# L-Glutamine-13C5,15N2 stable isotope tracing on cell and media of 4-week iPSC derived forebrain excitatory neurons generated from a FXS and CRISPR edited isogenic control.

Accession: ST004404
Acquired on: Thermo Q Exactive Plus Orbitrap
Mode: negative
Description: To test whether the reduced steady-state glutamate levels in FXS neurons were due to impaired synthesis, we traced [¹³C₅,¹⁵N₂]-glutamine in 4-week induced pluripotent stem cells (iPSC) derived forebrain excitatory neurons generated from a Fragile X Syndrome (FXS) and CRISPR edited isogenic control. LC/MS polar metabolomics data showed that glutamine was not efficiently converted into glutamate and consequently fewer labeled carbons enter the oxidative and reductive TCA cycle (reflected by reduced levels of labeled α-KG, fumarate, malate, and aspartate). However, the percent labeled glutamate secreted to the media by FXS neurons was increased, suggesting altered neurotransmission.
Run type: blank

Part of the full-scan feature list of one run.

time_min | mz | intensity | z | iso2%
5.29 | 131.083 | 3.4e5 | - | -
5.29 | 147.067 | 2.0e5 | - | -
5.29 | 157.076 | 1.4e5 | - | -
5.29 | 146.071 | 1.2e5 | - | -
5.29 | 189.077 | 1.2e5 | - | -
5.29 | 140.070 | 1.1e5 | - | -
5.29 | 165.040 | 1.0e5 | - | -
5.29 | 160.051 | 8.7e4 | - | -
5.29 | 164.115 | 8.5e4 | - | -
5.29 | 185.082 | 8.2e4 | - | -
5.29 | 146.035 | 8.2e4 | - | -
5.29 | 190.036 | 8.1e4 | - | -
5.29 | 489.034 | 7.7e4 | - | -
5.29 | 152.001 | 6.6e4 | - | -
5.29 | 236.124 | 5.9e4 | - | -
5.29 | 87.039 | 5.5e4 | - | -
5.29 | 239.059 | 5.1e4 | - | -
5.32 | 411.057 | 4.5e5 | 1 | 12
5.32 | 87.044 | 3.4e5 | - | -
5.32 | 148.043 | 3.3e5 | - | -
5.32 | 148.051 | 3.1e5 | - | -
5.32 | 134.035 | 2.9e5 | - | -
5.32 | 136.050 | 2.3e5 | - | -
5.32 | 85.028 | 2.3e5 | - | -
5.32 | 175.062 | 1.5e5 | - | -
5.32 | 137.035 | 1.3e5 | - | -
5.32 | 108.055 | 1.2e5 | - | -
5.32 | 177.077 | 1.1e5 | - | -
5.32 | 93.008 | 1.1e5 | - | -
5.32 | 187.062 | 1.1e5 | - | -
5.32 | 125.034 | 1.0e5 | - | -
5.32 | 184.062 | 9.0e4 | - | -
5.32 | 419.043 | 8.9e4 | - | -
5.32 | 201.077 | 8.8e4 | - | -
5.32 | 202.073 | 8.8e4 | - | -
5.32 | 312.092 | 8.2e4 | - | -
5.32 | 96.055 | 7.9e4 | - | -
5.32 | 134.071 | 7.5e4 | - | -
5.32 | 164.046 | 7.2e4 | - | -
5.32 | 228.089 | 6.9e4 | - | -
5.32 | 200.093 | 6.8e4 | - | -
5.32 | 236.105 | 5.8e4 | - | -
5.32 | 170.082 | 5.2e4 | - | -
5.34 | 564.224 | 1.3e5 | - | -
5.34 | 513.146 | 1.1e5 | - | -
5.34 | 213.186 | 1.0e5 | - | -
5.34 | 210.078 | 7.6e4 | - | -
5.34 | 185.111 | 7.2e4 | - | -
5.34 | 156.066 | 6.4e4 | - | -
5.34 | 105.018 | 5.1e4 | - | -
5.35 | 311.100 | 1.4e5 | - | -
5.35 | 458.201 | 1.0e5 | - | -
5.36 | 132.093 | 1.9e5 | - | -
5.36 | 79.953 | 1.9e5 | - | -
5.36 | 550.193 | 1.7e5 | 1 | -
5.36 | 499.168 | 1.4e5 | - | -
5.36 | 143.070 | 1.2e5 | - | -
5.36 | 221.154 | 1.1e5 | - | -
5.39 | 96.976 | 1.6e5 | - | -
5.39 | 128.071 | 1.4e5 | - | -
5.39 | 571.191 | 5.6e4 | - | -
5.41 | 80.964 | 4.6e5 | - | -
5.41 | 148.043 | 2.8e5 | - | -
5.41 | 131.092 | 1.6e5 | - | -
5.43 | 130.040 | 3.4e5 | - | -
5.43 | 237.047 | 2.0e5 | - | -
5.43 | 102.055 | 1.3e5 | - | -
5.48 | 136.005 | 3.7e5 | - | -
5.53 | 80.962 | 3.5e5 | - | -
5.53 | 237.041 | 3.1e5 | - | -
5.55 | 130.039 | 4.8e5 | - | -
5.55 | 97.044 | 4.0e5 | - | -
5.55 | 475.529 | 2.1e5 | - | -
5.58 | 81.950 | 4.8e5 | - | -
5.58 | 474.860 | 1.8e5 | - | -
5.58 | 479.182 | 1.8e5 | - | -
5.60 | 498.176 | 3.5e5 | - | -
5.60 | 448.180 | 3.3e5 | - | -
5.60 | 118.798 | 2.9e5 | - | -
5.60 | 499.168 | 1.9e5 | - | -
5.67 | 237.136 | 3.6e5 | - | -
5.69 | 112.050 | 2.6e5 | - | -
5.72 | 196.061 | 3.1e5 | - | -
5.72 | 171.067 | 3.1e5 | - | -
5.72 | 275.104 | 2.5e5 | - | -
5.72 | 136.050 | 2.2e5 | - | -
5.72 | 281.249 | 1.7e5 | - | -
5.72 | 312.093 | 1.7e5 | - | -
5.74 | 117.074 | 4.4e5 | - | -
5.74 | 218.103 | 4.2e5 | - | -
5.74 | 237.057 | 3.2e5 | - | -
5.74 | 130.040 | 3.1e5 | - | -
5.74 | 157.051 | 3.0e5 | - | -
5.74 | 130.081 | 2.8e5 | - | -
5.74 | 90.008 | 2.3e5 | - | -
5.74 | 200.092 | 2.2e5 | - | -
5.74 | 146.045 | 2.1e5 | - | -
5.74 | 154.057 | 1.1e5 | - | -
5.74 | 131.092 | 9.4e4 | - | -
5.74 | 260.114 | 1.9e5 | - | -
5.74 | 596.218 | 5.1e4 | - | -
5.76 | 388.143 | 2.5e5 | - | -
5.76 | 503.149 | 5.9e4 | - | -
5.77 | 437.162 | 1.6e5 | - | -
5.77 | 266.053 | 1.6e5 | - | -
5.79 | 597.215 | 1.7e5 | - | -
5.79 | 164.115 | 9.5e4 | - | -
5.79 | 487.107 | 7.6e4 | - | -
5.79 | 277.071 | 7.3e4 | - | -
5.79 | 117.054 | 6.8e4 | - | -
5.79 | 266.106 | 6.7e4 | - | -
5.79 | 194.082 | 6.6e4 | - | -
5.79 | 566.246 | 2.4e5 | - | -
5.79 | 519.223 | 1.1e5 | - | -
5.79 | 461.148 | 1.0e5 | - | -
5.79 | 436.165 | 6.2e4 | - | -
5.81 | 524.209 | 1.6e5 | 1 | -
5.81 | 520.197 | 9.8e4 | - | -
5.81 | 735.269 | 8.4e4 | - | -
5.81 | 225.064 | 5.7e4 | - | -
5.81 | 90.026 | 5.4e4 | - | -
5.83 | 87.039 | 4.2e5 | - | -
5.83 | 158.060 | 1.6e5 | - | -
5.83 | 414.101 | 1.4e5 | - | -
5.83 | 513.146 | 1.3e5 | - | -
5.83 | 212.075 | 1.3e5 | - | -
5.83 | 146.024 | 1.2e5 | - | -
5.83 | 757.253 | 9.3e4 | - | -
5.83 | 127.039 | 7.2e4 | - | -
5.83 | 105.050 | 5.9e4 | - | -
5.83 | 544.183 | 5.0e4 | - | -
5.84 | 525.131 | 8.6e4 | - | -
5.84 | 567.248 | 6.5e4 | - | -
5.86 | 80.964 | 4.9e5 | - | -
5.86 | 73.028 | 2.5e5 | - | -
5.86 | 116.034 | 1.0e5 | - | -
5.86 | 131.083 | 7.0e4 | - | -
5.86 | 458.201 | 6.8e4 | - | -
5.86 | 480.153 | 5.7e4 | - | -
5.88 | 91.029 | 4.4e5 | - | -
5.88 | 136.050 | 2.3e5 | - | -
5.88 | 589.229 | 8.9e4 | 1 | -
5.88 | 430.179 | 8.6e4 | - | -
5.88 | 516.192 | 5.8e4 | - | -
5.88 | 131.070 | 5.0e4 | - | -
5.89 | 455.135 | 3.8e5 | 1 | -
5.89 | 564.246 | 2.2e5 | - | -
5.89 | 321.146 | 9.6e4 | - | -
5.89 | 419.043 | 5.9e4 | - | -
5.91 | 140.985 | 5.2e5 | - | -
5.91 | 156.066 | 9.1e4 | - | -
5.91 | 375.135 | 8.9e4 | - | -
5.91 | 144.044 | 6.9e4 | - | -
5.91 | 460.076 | 7.9e4 | - | -
5.93 | 193.035 | 2.6e5 | - | -
5.93 | 245.093 | 1.9e5 | 1 | -
5.93 | 93.044 | 1.4e5 | - | -
5.93 | 180.102 | 1.2e5 | - | -
5.93 | 126.091 | 1.1e5 | - | -
5.93 | 74.992 | 5.3e4 | - | -
5.93 | 612.146 | 7.7e4 | 1 | -
5.95 | 137.035 | 3.3e5 | - | -
5.95 | 101.059 | 3.2e5 | - | -
5.95 | 138.091 | 2.7e5 | - | -
5.95 | 96.081 | 1.9e5 | - | -
5.95 | 216.124 | 1.5e5 | - | -
5.95 | 235.138 | 1.1e5 | - | -
5.95 | 156.102 | 1.1e5 | - | -
5.95 | 466.174 | 7.2e4 | - | -
5.95 | 472.168 | 5.8e4 | - | -
5.96 | 382.098 | 7.1e4 | 1 | -
5.98 | 341.120 | 4.4e5 | - | -
5.98 | 198.113 | 9.8e4 | - | -
5.98 | 249.055 | 7.6e4 | - | -
6.00 | 131.035 | 4.0e5 | - | -
6.00 | 118.040 | 3.9e5 | - | -
6.00 | 130.040 | 3.6e5 | - | -
6.00 | 133.051 | 2.8e5 | - | -
6.00 | 147.067 | 2.8e5 | - | -
6.00 | 146.071 | 1.9e5 | - | -
6.00 | 144.056 | 1.9e5 | - | -
6.00 | 173.046 | 1.3e5 | - | -
6.00 | 213.089 | 1.2e5 | - | -
6.00 | 210.078 | 1.2e5 | - | -
6.00 | 216.089 | 1.1e5 | - | -
6.00 | 119.024 | 1.0e5 | - | -
6.00 | 212.094 | 1.0e5 | - | -
6.00 | 183.067 | 1.0e5 | - | -
6.00 | 190.073 | 1.0e5 | - | -
6.00 | 116.024 | 9.6e4 | - | -
6.00 | 156.056 | 9.6e4 | - | -
6.00 | 225.089 | 9.4e4 | - | -
6.00 | 119.060 | 9.4e4 | - | -
6.00 | 174.066 | 8.4e4 | - | -
6.00 | 89.013 | 8.2e4 | - | -
6.00 | 440.141 | 8.2e4 | 1 | -
6.00 | 203.093 | 7.9e4 | - | -
6.00 | 228.089 | 7.9e4 | - | -
6.00 | 161.082 | 7.0e4 | - | -
6.00 | 159.030 | 6.9e4 | - | -
6.00 | 200.057 | 6.5e4 | - | -
6.00 | 644.268 | 6.3e4 | - | -
6.00 | 214.108 | 5.8e4 | - | -
6.00 | 155.035 | 5.6e4 | - | -
6.00 | 153.030 | 5.4e4 | - | -
6.00 | 248.080 | 5.1e4 | - | -
6.00 | 241.084 | 5.1e4 | - | -
6.01 | 538.206 | 3.7e5 | 1 | 5
6.02 | 148.051 | 4.2e5 | - | -
6.02 | 157.051 | 3.4e5 | - | -
6.02 | 150.066 | 3.0e5 | - | -
6.02 | 159.067 | 2.7e5 | - | -
6.02 | 186.078 | 2.4e5 | - | -
6.02 | 162.066 | 2.0e5 | - | -
6.02 | 175.062 | 1.8e5 | - | -
6.02 | 198.078 | 1.5e5 | - | -
6.02 | 202.073 | 1.3e5 | - | -
6.02 | 402.108 | 1.2e5 | - | -
6.02 | 160.051 | 1.1e5 | - | -
6.02 | 172.062 | 1.1e5 | - | -
6.02 | 185.154 | 1.0e5 | - | -
6.02 | 214.073 | 9.9e4 | - | -
6.02 | 164.046 | 8.1e4 | - | -
6.02 | 151.050 | 8.0e4 | - | -
6.02 | 158.046 | 7.9e4 | - | -
6.02 | 164.082 | 7.5e4 | - | -
6.02 | 150.030 | 7.3e4 | - | -
6.02 | 138.030 | 6.9e4 | - | -
6.02 | 342.124 | 5.6e4 | - | -
6.02 | 158.072 | 5.4e4 | - | -
6.02 | 306.120 | 5.2e4 | - | -
6.03 | 579.239 | 1.2e5 | 1 | -
6.05 | 161.008 | 3.3e5 | - | -
6.05 | 99.007 | 2.4e5 | - | -
6.05 | 182.056 | 2.4e5 | - | -
6.05 | 300.107 | 2.8e5 | 1 | -
6.05 | 262.067 | 6.9e4 | - | -
6.05 | 560.188 | 5.3e4 | - | -
6.07 | 452.090 | 1.3e5 | 1 | -
6.07 | 413.052 | 7.2e4 | - | -
6.07 | 178.061 | 5.9e4 | - | -
6.10 | 92.024 | 4.8e5 | - | -
6.10 | 299.079 | 4.7e5 | - | -
6.10 | 82.028 | 4.3e5 | - | -
6.10 | 131.035 | 4.2e5 | - | -
6.10 | 136.051 | 3.8e5 | - | -
6.10 | 122.035 | 3.6e5 | - | -
6.10 | 108.019 | 2.0e5 | - | -
6.10 | 138.066 | 2.0e5 | - | -
6.10 | 93.008 | 1.5e5 | - | -
6.10 | 133.059 | 9.7e4 | - | -
6.10 | 165.077 | 9.0e4 | - | -
6.10 | 185.111 | 7.8e4 | - | -
6.10 | 174.077 | 7.5e4 | - | -
6.10 | 110.043 | 7.0e4 | - | -
6.10 | 135.019 | 7.0e4 | - | -
6.10 | 176.082 | 6.3e4 | - | -
6.10 | 191.093 | 6.2e4 | - | -
6.10 | 100.003 | 6.0e4 | - | -
6.10 | 135.030 | 5.9e4 | - | -
6.10 | 454.194 | 5.9e4 | - | -
6.10 | 98.035 | 5.8e4 | - | -
6.10 | 151.061 | 5.1e4 | - | -
6.12 | 80.964 | 4.9e5 | - | -
6.12 | 299.066 | 1.8e5 | - | -
6.12 | 113.034 | 1.5e5 | - | -
6.12 | 489.035 | 1.3e5 | 1 | 15
6.12 | 157.025 | 9.1e4 | - | -
6.12 | 74.992 | 7.4e4 | - | -
6.12 | 192.981 | 6.6e4 | - | -
6.15 | 300.082 | 6.9e4 | - | -
6.15 | 127.075 | 6.2e4 | - | -
6.17 | 322.069 | 7.3e4 | - | -
6.17 | 137.986 | 5.0e4 | - | -
6.19 | 116.927 | 1.1e5 | - | -
6.19 | 365.038 | 8.9e4 | - | -
6.19 | 151.039 | 5.6e4 | - | -
6.22 | 162.959 | 1.6e5 | - | -
6.22 | 122.967 | 6.6e4 | - | -
6.22 | 168.049 | 5.1e4 | - | -
6.24 | 129.018 | 4.9e5 | - | -
6.24 | 191.019 | 4.3e5 | - | -
6.24 | 130.081 | 5.6e4 | - | -
6.24 | 151.025 | 5.1e4 | - | -
6.27 | 131.035 | 3.0e5 | - | -
6.27 | 158.046 | 7.9e4 | - | -
6.27 | 183.067 | 7.5e4 | - | -
6.27 | 228.932 | 6.9e4 | - | -
6.27 | 158.071 | 5.8e4 | - | -
6.27 | 94.976 | 5.5e4 | - | -
6.29 | 130.040 | 3.5e5 | - | -
6.29 | 194.083 | 2.0e5 | - | -
6.31 | 131.035 | 3.8e5 | - | -
6.31 | 122.035 | 2.7e5 | - | -
6.31 | 129.055 | 2.5e5 | - | -
6.31 | 79.956 | 1.3e5 | - | -
6.31 | 119.024 | 9.4e4 | - | -
6.31 | 225.089 | 9.1e4 | - | -
6.31 | 152.046 | 8.6e4 | - | -
6.31 | 376.153 | 7.7e4 | - | -
6.31 | 150.030 | 7.5e4 | - | -
6.31 | 211.073 | 6.0e4 | - | -
6.31 | 156.056 | 5.7e4 | - | -
6.31 | 162.078 | 5.4e4 | - | -
6.31 | 171.040 | 5.4e4 | - | -
6.31 | 213.078 | 5.1e4 | - | -
6.34 | 116.066 | 2.6e5 | - | -
6.34 | 77.968 | 7.1e4 | - | -
6.34 | 130.081 | 5.6e4 | - | -
6.36 | 87.044 | 3.6e5 | - | -
6.36 | 325.184 | 3.4e5 | - | -
6.36 | 352.065 | 3.3e5 | - | -
6.36 | 239.071 | 2.6e5 | - | -
6.36 | 169.097 | 2.2e5 | - | -
6.36 | 265.148 | 1.9e5 | - | -
6.36 | 116.079 | 1.7e5 | - | -
6.36 | 218.067 | 1.3e5 | - | -
6.36 | 221.154 | 1.3e5 | - | -
6.36 | 194.939 | 9.7e4 | - | -
6.36 | 134.972 | 9.1e4 | - | -
6.36 | 210.931 | 8.0e4 | - | -
6.36 | 258.921 | 7.5e4 | - | -
6.36 | 139.974 | 5.7e4 | - | -
6.36 | 208.097 | 5.1e4 | - | -
6.37 | 262.093 | 7.9e4 | - | -
6.39 | 173.957 | 2.2e5 | - | -
6.39 | 124.970 | 1.9e5 | - | -
6.39 | 297.153 | 1.5e5 | - | -
6.39 | 100.984 | 1.3e5 | - | -
6.39 | 156.063 | 1.2e5 | - | -
6.39 | 262.029 | 1.1e5 | - | -
6.39 | 219.077 | 7.8e4 | - | -
6.39 | 276.109 | 7.7e4 | - | -
6.39 | 358.115 | 6.3e4 | - | -
6.39 | 78.965 | 6.0e4 | - | -
6.39 | 146.081 | 5.9e4 | - | -
6.39 | 206.046 | 5.5e4 | - | -
6.39 | 146.054 | 5.5e4 | - | -
6.39 | 374.046 | 5.3e4 | - | -
6.41 | 121.087 | 2.7e5 | - | -
6.41 | 235.121 | 2.5e5 | 1 | -
6.41 | 117.068 | 2.2e5 | - | -
6.41 | 290.037 | 1.6e5 | - | -
6.41 | 187.097 | 1.0e5 | - | -
6.41 | 174.061 | 9.0e4 | - | -
6.41 | 80.010 | 7.9e4 | - | -
6.41 | 326.188 | 6.9e4 | - | -
6.41 | 111.008 | 6.4e4 | - | -
6.41 | 132.867 | 6.0e4 | - | -
6.41 | 93.000 | 5.8e4 | - | -
6.41 | 292.892 | 5.4e4 | - | -
6.41 | 214.054 | 5.4e4 | - | -
6.41 | 156.943 | 5.3e4 | - | -
6.41 | 310.902 | 5.3e4 | - | -
6.41 | 221.060 | 5.2e4 | - | -
6.41 | 255.133 | 3.2e5 | - | -
6.43 | 311.169 | 3.6e5 | - | -
6.43 | 232.925 | 2.7e5 | - | -
6.43 | 208.934 | 1.4e5 | - | -
6.43 | 79.956 | 1.3e5 | - | -
6.43 | 221.086 | 9.7e4 | - | -
6.43 | 194.905 | 8.6e4 | - | -
6.43 | 152.001 | 8.1e4 | - | -
6.43 | 110.043 | 5.9e4 | - | -
6.43 | 235.953 | 5.6e4 | - | -
6.43 | 96.044 | 5.5e4 | - | -
6.43 | 127.075 | 5.4e4 | - | -
6.46 | 136.050 | 3.1e5 | - | -
6.46 | 116.110 | 1.1e5 | - | -
6.46 | 123.978 | 9.5e4 | - | -
6.46 | 176.056 | 9.0e4 | - | -
6.46 | 164.082 | 8.4e4 | - | -
6.46 | 127.050 | 7.6e4 | - | -
6.46 | 155.946 | 7.2e4 | - | -
6.46 | 205.072 | 6.4e4 | - | -
6.46 | 135.067 | 6.0e4 | - | -
6.46 | 243.100 | 5.4e4 | - | -
6.46 | 241.084 | 5.0e4 | - | -
6.48 | 174.954 | 1.5e5 | - | -
6.48 | 108.044 | 8.3e4 | - | -
6.48 | 172.024 | 8.1e4 | - | -
6.51 | 131.035 | 2.8e5 | - | -
6.51 | 79.956 | 1.3e5 | - | -
6.53 | 116.076 | 1.7e5 | - | -
6.53 | 118.050 | 7.7e4 | - | -
6.55 | 192.087 | 4.6e5 | 1 | -
6.55 | 114.018 | 1.5e5 | - | -
6.55 | 296.052 | 5.7e4 | - | -
6.58 | 131.035 | 3.1e5 | - | -
6.58 | 274.070 | 1.8e5 | - | -
6.58 | 128.009 | 1.6e5 | - | -
6.58 | 210.078 | 1.3e5 | - | -
6.58 | 130.081 | 5.6e4 | - | -
6.58 | 94.976 | 5.4e4 | - | -
6.60 | 132.029 | 2.5e5 | - | -
6.60 | 187.062 | 1.5e5 | - | -
6.60 | 292.160 | 8.3e4 | - | -
6.60 | 273.983 | 6.3e4 | - | -
6.60 | 258.075 | 6.0e4 | - | -
6.60 | 467.106 | 5.9e4 | - | -
